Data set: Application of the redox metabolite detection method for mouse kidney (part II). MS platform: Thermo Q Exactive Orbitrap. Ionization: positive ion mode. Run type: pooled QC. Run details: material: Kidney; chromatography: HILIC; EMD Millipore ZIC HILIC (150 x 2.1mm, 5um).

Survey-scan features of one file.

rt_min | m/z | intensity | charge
0.16 | 102.128 | 2.5e6 | -
0.19 | 74.096 | 8.9e7 | -
0.26 | 74.096 | 6.9e7 | -
0.41 | 74.094 | 3.6e5 | -
0.69 | 74.096 | 4.3e7 | -
0.74 | 74.096 | 4.3e7 | -
0.96 | 74.096 | 3.3e7 | -
1.01 | 124.087 | 1.1e6 | -
1.21 | 74.096 | 2.9e7 | -
1.29 | 74.096 | 2.7e7 | -
1.29 | 124.087 | 1.1e6 | -
1.49 | 74.096 | 2.4e7 | -
1.74 | 577.518 | 1.7e6 | 1
1.74 | 385.273 | 1.5e6 | 1
1.74 | 884.543 | 1.4e6 | 1
1.74 | 788.551 | 4.2e5 | 1
1.74 | 834.527 | 3.5e5 | 1
1.76 | 812.543 | 4.6e6 | 1
1.76 | 836.543 | 1.7e6 | 1
1.76 | 88.065 | 1.4e6 | -
1.76 | 904.590 | 1.4e6 | 1
1.76 | 784.513 | 1.3e6 | 1
1.76 | 88.063 | 1.1e6 | -
1.76 | 627.534 | 1.1e6 | 1
1.76 | 808.512 | 9.2e5 | 1
1.76 | 887.563 | 5.7e5 | 1
1.76 | 810.525 | 5.0e5 | 1
1.76 | 928.589 | 4.5e5 | 1
1.76 | 337.273 | 4.4e5 | -
1.76 | 902.394 | 3.7e5 | -
1.79 | 74.096 | 2.5e7 | -
1.79 | 536.503 | 9.1e5 | 1
1.79 | 878.568 | 6.0e5 | 1
1.79 | 930.424 | 5.0e5 | -
1.79 | 576.465 | 4.9e5 | 1
1.79 | 752.557 | 3.8e5 | 1
1.81 | 768.552 | 4.3e6 | 1
1.81 | 766.536 | 3.6e6 | 1
1.81 | 740.522 | 3.5e6 | 1
1.81 | 764.521 | 3.2e6 | 1
1.81 | 790.537 | 2.2e6 | 1
1.81 | 89.728 | 1.7e6 | 1
1.81 | 88.175 | 1.7e6 | -
1.81 | 774.542 | 1.5e6 | 1
1.81 | 724.527 | 1.5e6 | 1
1.81 | 828.551 | 1.1e6 | 1
1.81 | 531.407 | 1.1e6 | 1
1.81 | 772.527 | 9.8e5 | 1
1.81 | 776.557 | 8.3e5 | 1
1.81 | 738.507 | 6.6e5 | 1
1.81 | 788.519 | 6.5e5 | 1
1.81 | 237.196 | 6.5e5 | -
1.81 | 864.589 | 6.2e5 | 1
1.81 | 684.201 | 5.9e5 | 1
1.81 | 716.521 | 3.8e5 | 1
1.81 | 628.194 | 3.3e5 | -
1.84 | 806.568 | 1.5e8 | 1
1.84 | 792.589 | 1.2e8 | 1
1.84 | 782.569 | 5.4e7 | 1
1.84 | 759.572 | 2.1e7 | -
1.84 | 810.599 | 1.7e7 | 1
1.84 | 834.599 | 1.4e7 | 1
1.84 | 818.604 | 1.3e7 | 1
1.84 | 786.600 | 1.2e7 | -
1.84 | 832.583 | 8.3e6 | 1
1.84 | 764.558 | 7.5e6 | 1
1.84 | 816.589 | 7.2e6 | 1
1.84 | 830.568 | 6.9e6 | 1
1.84 | 790.573 | 6.8e6 | 1
1.84 | 780.553 | 5.4e6 | 1
1.84 | 89.618 | 4.9e6 | -
1.84 | 768.589 | 4.7e6 | 1
1.84 | 89.617 | 4.3e6 | -
1.84 | 88.065 | 3.9e6 | -
1.84 | 766.571 | 3.6e6 | 1
1.84 | 804.553 | 3.5e6 | 1
1.84 | 88.063 | 3.4e6 | -
1.84 | 762.591 | 3.1e6 | 1
1.84 | 778.573 | 2.9e6 | 1
1.84 | 788.612 | 2.6e6 | 1
1.84 | 89.730 | 2.3e6 | 1
1.84 | 814.573 | 2.2e6 | 1
1.84 | 748.527 | 2.1e6 | 1
1.84 | 89.728 | 2.0e6 | 1
1.84 | 88.176 | 2.0e6 | -
1.84 | 854.568 | 1.8e6 | 1
1.84 | 86.952 | 1.7e6 | -
1.84 | 86.950 | 1.4e6 | 1
1.84 | 757.557 | 1.4e6 | -
1.84 | 87.063 | 7.9e5 | -
1.84 | 610.183 | 7.4e5 | 1
1.84 | 84.509 | 7.4e5 | -
1.84 | 84.396 | 6.8e5 | -
1.84 | 87.061 | 6.7e5 | -
1.84 | 89.842 | 6.6e5 | -
1.84 | 744.552 | 6.3e5 | 1
1.84 | 820.582 | 4.9e5 | 1
1.84 | 742.573 | 4.9e5 | -
1.84 | 89.840 | 4.8e5 | -
1.84 | 720.553 | 4.6e5 | -
